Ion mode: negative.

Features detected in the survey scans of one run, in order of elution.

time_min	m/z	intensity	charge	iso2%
7.00	172.097	5.5e6	-	-
7.00	331.249	4.5e6	1	-
7.00	192.066	4.5e6	1	-
7.00	327.218	4.5e6	1	-
7.00	234.113	4.4e6	1	-
7.00	345.228	4.4e6	1	-
7.00	416.265	4.2e6	1	-
7.00	206.082	4.0e6	1	-
7.00	200.129	2.5e6	-	-
7.00	243.124	2.4e6	-	-
7.00	203.082	2.1e6	-	-
7.00	247.978	2.1e6	-	-
7.00	151.003	2.0e6	-	-
7.00	273.171	1.9e6	-	-
7.00	186.113	1.8e6	-	-
7.00	193.050	1.8e6	-	-
7.00	278.140	1.6e6	-	-
7.00	201.113	1.6e6	-	-
7.00	156.102	1.6e6	-	-
7.00	343.213	1.5e6	-	-
7.00	142.087	1.4e6	-	-
7.00	220.098	1.4e6	-	-
7.00	234.077	1.2e6	-	-
7.00	134.060	1.2e6	-	-
7.00	240.043	1.1e6	-	-
7.00	188.035	1.1e6	-	-
7.00	173.081	1.0e6	-	-
7.00	347.244	9.3e5	-	-
7.00	128.071	9.2e5	-	-
7.00	225.113	9.2e5	-	-
7.00	224.093	9.1e5	-	-
7.00	211.134	9.0e5	-	-
7.00	257.151	8.4e5	-	-
7.01	275.104	5.6e6	1	-
7.01	163.039	5.1e6	-	-
7.01	283.130	5.1e6	1	-
7.01	494.262	4.7e6	1	-
7.01	400.270	4.4e6	1	-
7.01	200.092	3.5e6	-	-
7.01	248.129	3.5e6	1	-
7.01	236.093	3.2e6	-	-
7.01	314.115	3.0e6	-	-
7.01	430.281	2.7e6	1	-
7.01	238.108	2.5e6	-	-
7.01	328.188	2.3e6	-	-
7.01	214.108	2.3e6	-	-
7.01	190.050	1.9e6	-	-
7.01	354.203	1.9e6	-	-
7.01	186.077	1.5e6	-	-
7.01	272.093	1.5e6	-	-
7.01	94.029	1.4e6	-	-
7.01	428.186	1.4e6	-	-
7.01	527.251	1.4e6	-	-
7.01	230.103	1.3e6	-	-
7.01	383.230	1.3e6	-	-
7.01	819.426	1.3e6	1	-
7.01	264.124	1.3e6	-	-
7.01	386.255	1.3e6	-	-
7.01	343.151	1.3e6	-	-
7.01	229.144	1.2e6	-	-
7.01	258.098	1.2e6	-	-
7.01	340.188	1.2e6	-	-
7.01	298.130	1.1e6	-	-
7.01	271.167	1.0e6	-	-
7.01	299.161	1.0e6	-	-
7.01	228.124	1.0e6	-	-
7.01	473.207	1.0e6	-	-
7.01	286.177	9.6e5	-	-
7.01	262.109	9.5e5	-	-
7.01	382.198	9.1e5	-	-
7.01	372.156	8.3e5	-	-
7.01	259.076	6.4e6	1	-
7.01	158.924	5.4e6	-	-
7.01	315.120	4.1e6	-	-
7.01	183.113	3.3e6	-	-
7.01	242.123	3.1e6	-	-
7.01	197.129	2.5e6	-	-
7.01	395.193	2.1e6	-	-
7.01	244.083	2.0e6	-	-
7.01	453.199	2.0e6	-	-
7.01	157.050	1.8e6	-	-
7.01	175.061	1.5e6	-	-
7.01	260.916	1.2e6	-	-
7.01	328.151	1.1e6	-	-
7.01	183.056	1.0e6	-	-
7.01	443.179	1.0e6	-	-
7.01	291.099	1.0e6	-	-
7.01	216.087	9.9e5	-	-
7.01	215.103	9.4e5	-	-
7.01	370.162	9.4e5	-	-
7.02	187.007	6.6e6	1	-
7.02	192.928	4.8e6	-	-
7.02	146.923	1.6e6	-	-
7.02	395.210	1.4e6	1	-
7.02	203.002	1.2e6	-	-
7.02	226.018	9.6e5	-	-
7.02	263.071	9.0e5	-	-
7.02	169.014	8.9e5	-	-
7.02	242.013	8.5e5	-	-
7.03	231.932	3.0e6	-	-
7.03	90.933	1.8e6	-	-
7.03	194.924	1.6e6	-	-
7.03	307.073	1.6e6	-	-
7.03	79.956	1.2e6	-	-
7.03	204.956	8.9e5	-	-
7.04	154.973	6.6e6	-	-
7.04	139.006	4.8e6	-	-
7.04	146.965	3.2e6	-	-
7.04	129.975	1.8e6	-	-
7.04	324.529	1.6e6	-	-
7.04	171.980	1.3e6	-	-
7.04	180.899	1.1e6	-	-
7.04	89.925	1.1e6	-	-
7.04	102.956	9.0e5	-	-
7.05	187.978	1.1e6	-	-
7.05	173.926	6.4e6	-	-
7.05	114.933	4.7e6	-	-
7.05	134.894	3.8e6	-	-
7.05	113.925	3.4e6	-	-
7.05	101.933	3.3e6	-	-
7.05	117.935	3.0e6	-	-
7.05	118.926	2.7e6	-	-
7.05	133.923	2.0e6	-	-
7.05	117.918	1.9e6	-	-
7.05	97.930	1.6e6	-	-
7.05	98.938	1.6e6	-	-
7.05	131.915	1.5e6	-	-
7.05	136.891	1.4e6	-	-
7.05	189.921	1.4e6	-	-
7.05	299.020	1.3e6	-	-
7.05	199.851	1.1e6	-	-
7.05	194.905	1.0e6	-	-
7.05	101.923	8.7e5	-	-
7.05	328.062	8.4e5	-	-
7.06	145.930	3.6e6	-	-
7.06	145.923	3.0e6	-	-
7.06	224.866	1.8e6	-	-
7.06	142.928	1.3e6	-	-
7.06	101.940	1.2e6	-	-
7.06	184.915	1.2e6	-	-
7.06	129.935	1.1e6	-	-
7.06	216.853	1.1e6	-	-
7.06	147.926	1.0e6	-	-
7.09	187.928	2.0e6	-	-
7.09	258.916	1.4e6	-	-
7.09	146.938	4.5e6	-	-
7.09	152.978	2.0e6	-	-
7.10	128.974	2.8e6	-	-
7.10	102.948	1.1e6	-	-
7.10	188.933	9.4e5	-	-
7.12	477.541	1.3e6	-	-
7.12	132.867	1.1e6	-	-
7.13	178.957	1.2e6	-	-
7.16	102.975	4.9e6	-	-
7.18	311.223	2.6e6	1	-
7.20	314.242	8.4e5	-	-
7.23	313.239	4.2e6	-	-
7.23	411.305	9.8e5	1	-
7.30	602.283	1.2e6	1	-
7.35	553.230	1.1e6	1	-
7.36	286.177	1.4e6	-	-
7.37	259.076	2.5e6	-	-
7.38	443.178	1.0e6	1	-
7.38	198.032	9.2e5	-	-
7.54	453.199	2.9e6	1	-
7.55	383.230	2.3e6	-	-
7.62	574.336	1.4e6	1	-
7.64	650.388	2.3e6	1	9
7.72	523.252	1.1e6	-	-
7.76	489.272	3.6e6	1	-
7.76	560.276	1.6e6	1	-
7.76	503.287	1.5e6	1	-
7.76	459.228	1.5e6	1	-
7.76	756.394	1.3e6	1	-
7.76	657.325	1.0e6	1	-
7.76	666.347	9.8e5	1	-
7.76	417.218	8.9e5	-	-
7.77	528.283	5.7e6	1	5
7.77	749.352	1.3e6	1	-
7.77	489.237	9.8e5	1	-
7.77	473.207	4.4e6	1	-
7.78	499.205	3.1e6	1	-
7.79	441.199	1.2e6	-	-
7.79	425.241	1.1e6	1	-
7.80	370.162	2.2e6	1	-
7.80	298.141	1.5e6	-	-
7.80	312.157	1.4e6	-	-
7.80	356.146	1.1e6	-	-
7.80	253.072	8.7e5	-	-
7.81	395.194	3.6e6	1	-
7.81	774.332	1.2e6	1	-
7.82	117.055	3.8e6	-	-
7.82	326.172	1.8e6	1	-
7.83	301.035	5.2e6	1	-
7.83	287.056	4.3e6	1	-
7.83	275.104	4.1e6	1	-
7.83	314.115	3.1e6	-	-
7.83	202.108	3.0e6	1	-
7.83	181.050	3.0e6	1	19
7.83	200.092	2.3e6	1	-
7.83	192.066	2.0e6	1	-
7.83	151.039	2.0e6	-	-
7.83	197.129	1.7e6	-	-
7.83	345.228	1.7e6	1	-
7.83	179.034	1.6e6	-	-
7.83	244.083	1.6e6	-	-
7.83	193.050	1.2e6	-	-
7.83	400.270	1.2e6	1	-
7.83	416.265	1.2e6	1	-
7.83	287.223	1.1e6	-	-
7.83	107.049	1.1e6	-	-
7.83	175.061	1.1e6	-	-
7.83	214.108	1.1e6	-	-
7.83	200.129	1.1e6	-	-
7.83	328.188	1.0e6	-	-
7.83	343.151	9.8e5	-	-
7.83	338.172	8.9e5	-	-
7.83	190.050	8.8e5	-	-
7.83	307.073	8.7e5	-	-
7.84	494.262	4.4e6	1	-
7.84	313.239	4.0e6	1	-
7.84	207.066	3.7e6	1	-
7.84	331.249	2.8e6	1	-
7.84	311.223	2.7e6	1	-
7.84	285.041	2.4e6	1	-
7.84	327.218	2.2e6	1	-
7.84	119.049	2.1e6	-	-
7.84	819.426	2.0e6	1	-
7.84	147.044	1.8e6	-	-
7.84	206.082	1.8e6	-	-
7.84	283.130	1.7e6	1	-
7.84	234.113	1.5e6	1	-
7.84	248.129	1.5e6	-	-
7.84	271.061	1.1e6	-	-
7.84	236.093	1.1e6	-	-
7.84	201.113	1.0e6	-	-
7.84	273.171	1.0e6	-	-
7.84	162.055	8.7e5	-	-
7.84	372.156	8.4e5	-	-
7.84	411.305	8.3e5	1	-
7.85	178.050	1.9e6	-	-
7.85	177.019	1.6e6	-	-
